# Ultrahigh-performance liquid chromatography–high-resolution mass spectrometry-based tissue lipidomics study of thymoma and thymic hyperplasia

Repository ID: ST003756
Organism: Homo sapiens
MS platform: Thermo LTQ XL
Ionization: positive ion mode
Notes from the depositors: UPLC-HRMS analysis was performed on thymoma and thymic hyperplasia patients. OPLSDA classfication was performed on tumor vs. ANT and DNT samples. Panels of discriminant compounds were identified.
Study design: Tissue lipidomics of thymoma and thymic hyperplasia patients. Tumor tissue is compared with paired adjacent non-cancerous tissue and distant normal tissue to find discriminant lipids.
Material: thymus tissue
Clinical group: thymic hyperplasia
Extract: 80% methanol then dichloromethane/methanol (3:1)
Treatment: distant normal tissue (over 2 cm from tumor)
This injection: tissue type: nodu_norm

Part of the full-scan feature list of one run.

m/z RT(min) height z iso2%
102.127 0.03 5.1e5 - -
125.986 0.18 4.6e4 - -
102.127 0.22 6.0e5 - -
132.102 0.27 9.1e4 - -
102.127 0.29 5.9e5 - -
102.127 0.38 6.0e5 - -
102.127 0.43 5.8e5 - -
118.086 0.43 1.1e5 - -
338.342 0.43 9.4e4 1 -
162.113 0.48 4.9e5 - -
241.204 0.48 5.2e4 2 -
104.107 0.50 6.2e6 1 -
102.128 0.50 7.8e5 - -
388.255 0.50 7.7e5 1 -
432.281 0.50 4.8e5 1 -
204.124 0.50 2.6e5 1 -
476.307 0.50 2.1e5 1 -
132.077 0.50 2.1e5 - -
137.046 0.50 1.7e5 - -
114.066 0.50 1.2e5 - -
358.201 0.50 6.2e4 1 -
150.113 0.50 5.8e4 - -
520.332 0.50 5.6e4 1 -
139.050 0.50 5.3e4 - -
284.207 0.50 5.0e4 - -
275.213 0.52 1.7e6 1 1
344.229 0.52 9.8e5 1 -
300.203 0.52 7.8e5 1 -
118.086 0.52 5.4e5 1 -
305.158 0.52 4.9e5 1 -
261.132 0.52 4.7e5 1 -
256.176 0.52 4.6e5 1 -
217.105 0.52 2.8e5 - -
349.184 0.52 2.7e5 - -
239.150 0.52 2.1e5 - -
406.330 0.52 2.1e5 1 -
195.123 0.52 2.0e5 1 -
130.159 0.52 1.7e5 - -
116.070 0.52 1.6e5 - -
212.150 0.52 1.3e5 - -
173.079 0.52 1.0e5 - -
393.210 0.52 9.9e4 1 -
158.964 0.52 5.9e4 - -
283.176 0.52 5.3e4 - -
104.107 0.53 6.1e6 1 -
218.212 0.53 1.1e6 1 -
262.238 0.53 3.6e5 1 -
132.102 0.53 3.1e5 - -
365.158 0.53 2.8e5 1 -
321.131 0.53 2.0e5 1 -
235.181 0.53 1.7e5 1 -
409.183 0.53 1.4e5 1 -
172.133 0.53 9.7e4 - -
166.086 0.53 5.7e4 - -
186.149 0.53 5.5e4 - -
453.208 0.53 4.8e4 - -
422.302 0.53 4.5e4 1 -
425.137 0.55 2.1e6 1 2
246.244 0.55 9.5e5 1 -
409.163 0.55 5.2e5 1 -
290.270 0.55 2.9e5 1 -
277.105 0.55 1.5e5 - -
811.308 0.55 1.1e5 1 -
171.149 0.55 8.9e4 - -
490.278 0.55 5.1e4 - -
214.180 0.55 4.5e4 - -
449.349 0.56 7.0e5 1 2
387.181 0.56 5.7e5 1 -
839.341 0.56 3.5e5 1 9
398.242 0.56 3.5e5 1 -
228.196 0.56 2.4e5 - -
518.311 0.56 1.2e5 1 -
479.359 0.56 1.2e5 1 -
477.379 0.56 9.6e4 - -
216.160 0.56 8.3e4 - -
773.492 0.56 7.1e4 1 -
404.208 0.58 3.8e6 1 1
453.168 0.58 2.9e6 1 2
437.194 0.58 5.0e5 1 -
414.216 0.58 5.0e5 - -
789.464 0.58 6.2e4 1 -
393.302 0.58 5.4e4 - -
768.541 0.59 1.1e6 1 5
376.260 0.59 4.0e5 1 -
867.371 0.59 3.2e5 1 15
432.224 0.59 8.4e4 1 -
318.291 0.59 5.8e4 - -
377.262 0.59 4.5e4 - -
393.287 0.61 1.5e7 1 2
421.318 0.61 4.0e6 1 1
362.327 0.61 1.7e6 1 1
192.139 0.61 1.1e5 - -
283.742 0.61 6.0e4 - -
275.271 0.61 4.8e4 - -
274.275 0.62 3.4e7 1 1
432.239 0.62 1.2e7 1 2
318.301 0.62 8.1e6 1 1
415.213 0.62 2.1e6 1 2
688.480 0.62 9.6e5 1 5
649.527 0.62 9.3e5 1 3
796.568 0.62 1.2e5 1 8
406.352 0.62 7.9e4 1 -
846.440 0.62 6.5e4 1 -
644.450 0.62 5.5e4 1 -
693.551 0.62 5.2e4 1 -
605.498 0.62 5.0e4 1 -
1024.777 0.62 4.8e4 1 21
660.446 0.62 4.7e4 1 -
275.284 0.62 4.5e4 - -
460.270 0.64 3.7e6 1 1
230.176 0.64 3.7e5 1 -
198.260 0.64 5.1e4 - -
230.248 0.65 5.2e5 1 -
274.260 0.65 1.3e5 1 -
274.289 0.65 9.6e4 1 -
432.249 0.65 9.3e4 1 -
266.285 0.65 4.7e4 - -
274.299 0.65 4.5e4 2 -
288.290 0.67 2.8e5 1 -
274.268 0.67 2.4e5 - -
286.311 0.67 1.5e5 1 -
316.285 0.67 1.3e5 - -
324.275 0.70 3.2e6 1 1
368.301 0.70 4.9e5 1 -
102.127 0.70 3.9e5 - -
345.204 0.70 1.4e5 1 -
213.149 0.70 1.4e5 1 -
329.230 0.70 9.1e4 1 -
412.326 0.70 7.0e4 - -
256.264 0.70 6.7e4 1 -
397.269 0.70 5.3e4 1 -
280.249 0.71 1.1e6 1 -
290.285 0.71 1.0e6 1 1
307.248 0.71 4.7e5 1 -
272.260 0.71 4.6e5 1 -
263.222 0.71 2.9e5 1 -
390.358 0.71 8.9e4 1 -
302.306 0.73 2.5e6 1 5
346.332 0.73 8.2e5 1 -
236.223 0.73 1.9e5 1 -
219.196 0.73 1.2e5 - -
280.264 0.74 1.7e5 1 -
296.259 0.76 7.5e5 1 -
214.253 0.76 2.3e5 1 -
532.384 0.76 1.7e5 1 -
205.086 0.76 1.2e5 - -
317.115 0.76 8.7e4 - -
576.409 0.76 5.3e4 1 -
322.259 0.76 5.2e4 - -
279.160 0.77 1.3e6 1 1
444.333 0.77 9.6e5 1 1
488.359 0.77 5.5e5 1 2
341.317 0.77 1.6e5 1 -
316.321 0.77 1.5e5 1 -
301.142 0.77 9.2e4 1 -
400.307 0.79 1.1e6 1 1
356.280 0.79 6.3e5 1 -
396.332 0.79 1.9e5 1 -
440.358 0.79 9.7e4 1 -
324.217 0.79 8.8e4 1 -
428.337 0.79 7.2e4 1 -
484.383 0.79 5.4e4 1 -
172.116 0.79 4.4e4 - -
352.307 0.80 1.1e6 1 1
335.279 0.80 9.0e4 1 -
384.312 0.80 7.0e4 1 -
228.269 0.80 6.1e4 - -
308.280 0.82 2.8e6 1 1
291.254 0.82 4.8e5 1 -
318.316 0.82 3.1e5 1 -
298.275 0.82 2.8e5 1 -
343.332 0.82 1.3e5 1 -
330.337 0.83 1.5e6 1 1
336.311 0.83 5.7e5 1 -
102.127 0.83 5.4e5 - -
374.364 0.83 4.8e5 1 -
264.254 0.83 2.7e5 1 -
247.227 0.83 1.3e5 1 -
342.373 0.83 1.1e5 1 -
287.222 0.83 7.0e4 1 -
313.235 0.83 4.6e4 1 -
418.389 0.83 4.5e4 - -
400.379 0.85 2.7e5 1 -
316.310 0.85 1.0e5 2 -
548.300 0.85 8.5e4 1 -
356.353 0.87 9.6e5 1 1
102.127 0.87 5.3e5 - -
550.446 0.87 1.2e5 1 -
322.295 0.87 5.9e4 1 36
502.316 0.88 1.2e5 1 -
480.157 0.88 9.5e4 1 10
530.347 0.88 8.8e4 1 -
242.285 0.90 1.8e6 1 1
429.406 0.90 8.9e5 1 1
102.127 0.90 5.5e5 1 -
625.624 0.90 6.5e4 1 -
468.389 0.90 5.3e4 1 -
260.238 0.91 4.9e5 1 -
352.321 0.91 1.9e5 1 -
121.122 0.91 1.8e5 1 -
278.248 0.91 9.1e4 1 -
311.014 0.91 5.5e4 - -
102.127 0.93 5.5e5 1 -
380.337 0.93 8.8e4 - -
424.363 0.93 6.6e4 1 -
232.207 0.94 1.4e5 1 -
534.451 0.94 9.6e4 1 -
384.348 0.96 2.1e6 1 2
268.301 0.96 1.2e5 1 -
254.248 0.96 6.6e4 1 -
490.459 0.96 5.5e4 1 -
102.127 0.98 3.8e5 - -
256.301 0.98 3.0e5 1 -
326.378 0.98 1.2e5 1 -
402.394 0.98 1.2e5 1 -
292.285 0.98 7.9e4 1 -
284.295 0.98 5.1e4 1 -
422.303 0.98 4.8e4 - -
358.369 0.99 8.4e5 1 1
407.332 0.99 7.3e4 - -
280.264 1.01 2.0e6 1 1
559.520 1.01 1.0e6 1 3
297.291 1.01 2.9e5 1 -
302.246 1.01 8.9e4 1 -
121.122 1.03 1.8e5 - -
554.176 1.03 6.9e4 1 16
350.327 1.03 5.7e4 1 -
298.347 1.04 2.9e5 - -
354.337 1.04 9.9e4 1 -
270.281 1.04 5.0e4 - -
284.332 1.06 2.7e5 1 -
535.519 1.09 6.4e4 - -
270.316 1.11 2.6e6 1 1
537.536 1.12 5.5e5 1 2
256.264 1.12 3.7e5 1 -
561.536 1.12 2.5e5 1 11
356.389 1.12 4.9e4 1 -
623.530 1.17 1.1e5 1 5
665.577 1.17 8.1e4 1 -
282.273 1.17 5.0e4 1 -
563.552 1.19 5.8e6 1 7
304.262 1.19 3.6e5 1 -
189.103 1.19 1.9e5 - -
260.238 1.19 1.8e5 1 -
338.342 1.19 1.3e5 - -
619.614 1.19 1.3e5 1 5
917.786 1.19 1.2e5 1 14
585.533 1.19 9.9e4 1 -
105.042 1.19 5.7e4 - -
647.502 1.19 5.6e4 1 -
282.280 1.20 5.2e6 1 1
299.306 1.20 7.1e5 1 1
228.196 1.20 1.9e5 1 -
244.191 1.20 1.5e5 1 -
366.232 1.20 8.2e4 1 -
408.308 1.20 5.9e4 1 12
406.330 1.22 5.4e5 1 1
102.127 1.28 3.2e5 - -
558.437 1.33 8.7e5 1 2
408.384 1.33 6.5e4 1 -
102.127 1.35 4.9e5 - -
298.311 1.42 4.0e5 1 1
430.408 1.45 8.0e4 - -
177.034 1.47 1.3e5 - -
102.127 1.51 5.3e5 - -
565.567 1.56 8.5e4 1 -
567.583 1.58 1.8e5 1 2
284.295 1.59 3.7e5 1 -
310.311 1.61 6.7e5 1 1
593.599 1.61 4.4e5 1 4
327.337 1.61 8.6e4 1 -
619.615 1.63 4.4e5 1 4
591.582 1.63 8.8e4 1 -
170.066 1.65 5.1e4 - -
177.034 1.68 1.3e5 - -
456.441 1.70 5.0e4 1 -
288.269 1.70 4.6e4 1 -
118.086 1.72 8.9e4 - -
326.342 1.77 8.6e4 1 -
312.327 1.79 1.3e5 1 -
102.127 1.82 4.8e5 - -
102.127 1.88 5.6e5 - -
167.013 1.90 1.4e5 - -
174.160 1.90 9.2e4 - -
102.127 1.91 5.5e5 - -
118.086 1.91 1.0e5 - -
102.127 1.95 5.6e5 - -
102.127 1.99 5.4e5 - -
518.376 1.99 8.6e4 1 -
167.013 2.02 1.4e5 - -
538.145 2.02 8.4e4 1 9
125.986 2.04 5.1e4 - -
177.034 2.08 1.3e5 - -
186.044 2.08 1.1e5 - -
102.127 2.13 5.8e5 - -
184.074 2.13 4.4e4 - -
102.127 2.19 5.4e5 - -
102.127 2.22 5.6e5 - -
326.342 2.26 2.5e5 1 1
167.013 2.30 1.4e5 1 -
102.127 2.32 5.7e5 - -
174.160 2.32 8.9e4 - -
132.102 2.35 8.9e4 - -
177.034 2.37 1.3e5 - -
118.086 2.37 1.0e5 - -
102.127 2.43 5.7e5 - -
102.127 2.48 5.4e5 - -
250.956 2.48 6.3e4 - -
118.086 2.50 1.0e5 - -
121.122 2.50 9.2e4 - -
167.013 2.52 1.4e5 - -
132.102 2.52 9.7e4 - -
177.034 2.55 1.2e5 - -
675.678 2.61 5.4e5 1 5
338.342 2.61 4.3e5 1 1
102.127 2.64 4.8e5 - -
121.122 2.64 8.4e4 - -
167.013 2.66 1.4e5 - -
118.086 2.66 9.4e4 - -
102.127 2.68 5.4e5 - -
123.055 2.68 5.3e4 - -
102.127 2.72 5.3e5 - -
177.034 2.73 1.3e5 - -
177.034 2.83 1.2e5 - -
118.086 2.83 9.9e4 - -
174.160 2.86 8.9e4 - -
102.127 2.88 5.2e5 - -
177.034 2.93 1.2e5 - -
354.373 2.95 6.7e4 1 -
340.358 2.99 8.7e4 1 -
118.086 3.04 1.0e5 - -
121.122 3.06 8.9e4 - -
102.127 3.08 5.6e5 - -
186.044 3.12 1.0e5 - -
125.986 3.13 4.5e4 - -
121.122 3.15 9.0e4 - -
177.034 3.23 1.3e5 - -
132.102 3.23 9.0e4 - -
102.127 3.35 5.9e5 - -
102.127 3.41 5.9e5 - -
102.127 3.44 5.4e5 - -
102.127 3.50 5.7e5 - -
102.127 3.57 6.1e5 - -
132.102 3.57 8.9e4 - -
121.122 3.62 9.4e4 - -
170.066 3.62 4.5e4 - -
118.086 3.64 1.1e5 - -
102.127 3.73 6.2e5 - -
132.102 3.73 9.0e4 - -
167.013 3.82 1.1e5 - -
121.122 3.82 9.8e4 - -
102.127 3.91 5.8e5 - -
476.409 3.91 5.5e4 1 -
102.127 3.97 6.2e5 - -
177.034 3.97 1.2e5 - -
118.086 3.97 1.0e5 1 -
167.013 3.97 9.8e4 - -
102.127 4.02 6.3e5 - -
121.122 4.04 1.1e5 - -
438.504 4.06 2.2e5 1 1
102.127 4.09 5.9e5 - -
512.504 4.13 7.0e5 1 3
132.102 4.15 9.4e4 - -
382.405 4.15 8.1e4 1 -
102.127 4.16 6.3e5 - -
118.086 4.16 1.0e5 - -
132.102 4.20 9.3e4 - -
102.127 4.23 6.2e5 - -
167.013 4.25 8.5e4 - -
462.146 4.25 6.8e4 1 11
121.122 4.27 1.3e5 - -
102.127 4.31 6.3e5 - -
102.127 4.36 6.1e5 - -
171.149 4.36 7.6e4 - -
429.375 4.38 4.5e4 1 -
102.127 4.41 6.3e5 - -
102.127 4.45 6.5e5 - -
177.034 4.46 1.2e5 - -
121.122 4.48 1.3e5 - -
102.127 4.54 6.5e5 - -
118.086 4.62 1.0e5 - -
102.127 4.64 6.6e5 1 -
177.034 4.64 1.1e5 - -
121.122 4.66 1.5e5 - -
123.055 4.69 4.9e4 1 -
102.127 4.71 6.2e5 - -
138.055 4.71 6.5e4 - -
174.160 4.77 9.7e4 - -
396.420 4.77 6.2e4 1 -
102.127 4.78 6.7e5 - -
121.122 4.84 1.5e5 - -
102.127 4.87 6.7e5 - -
177.034 4.87 1.1e5 - -
121.122 4.89 1.5e5 - -
102.127 4.91 6.3e5 - -
118.086 4.91 1.0e5 - -
436.342 4.94 4.9e4 - -
102.127 4.96 6.7e5 - -
174.160 4.96 9.6e4 - -
121.122 5.01 1.4e5 - -
